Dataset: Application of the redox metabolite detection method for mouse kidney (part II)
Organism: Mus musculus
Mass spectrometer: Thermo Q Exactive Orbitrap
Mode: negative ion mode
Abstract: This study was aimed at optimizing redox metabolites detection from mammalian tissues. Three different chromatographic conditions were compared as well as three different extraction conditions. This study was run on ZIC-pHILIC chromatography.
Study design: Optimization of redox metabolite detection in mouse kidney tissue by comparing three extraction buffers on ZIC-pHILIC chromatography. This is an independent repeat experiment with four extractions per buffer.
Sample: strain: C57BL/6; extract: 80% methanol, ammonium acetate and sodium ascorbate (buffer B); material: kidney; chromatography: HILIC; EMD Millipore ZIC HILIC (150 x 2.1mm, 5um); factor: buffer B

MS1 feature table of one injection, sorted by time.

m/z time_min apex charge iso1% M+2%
568.269 1.95 3.2e5 - - -
269.212 1.95 2.4e5 - - -
205.160 1.95 2.3e5 - - -
221.155 1.95 2.0e5 - - -
474.689 1.95 1.6e5 - - -
112.986 1.95 1.5e5 - - -
286.185 1.95 1.4e5 - - -
486.183 1.95 1.4e5 2 75 -
281.232 1.95 1.3e5 - - -
520.268 1.95 1.2e5 - - -
330.175 1.95 1.1e5 - - -
270.206 1.95 1.1e5 - - -
336.164 1.95 1.1e5 - - -
522.283 1.95 8.4e4 - - -
235.170 1.96 2.5e5 - - -
697.485 1.96 7.6e4 - - -
765.572 1.97 3.5e5 - - -
330.134 1.97 3.3e5 - - -
236.096 1.97 2.9e5 - - -
614.458 1.97 1.9e5 1 50 -
237.150 1.97 1.6e5 - - -
301.159 1.97 1.6e5 - - -
215.165 1.97 1.6e5 - - -
132.929 1.97 1.3e5 - - -
300.091 1.97 1.1e5 - - -
291.124 1.97 9.8e4 - - -
513.330 1.97 9.3e4 - - -
345.149 1.97 9.3e4 - - -
671.468 1.97 8.4e4 - - -
474.183 1.97 8.2e4 - - -
316.294 1.97 8.0e4 - - -
465.156 1.97 6.7e4 - - -
377.070 1.99 1.6e5 - - -
331.142 1.99 1.4e5 - - -
595.290 1.99 5.0e5 1 24 -
464.315 1.99 3.9e5 1 26 -
616.474 1.99 3.9e5 1 43 -
288.127 1.99 3.2e5 - - -
496.268 1.99 2.8e5 - - -
255.244 1.99 2.2e5 - - -
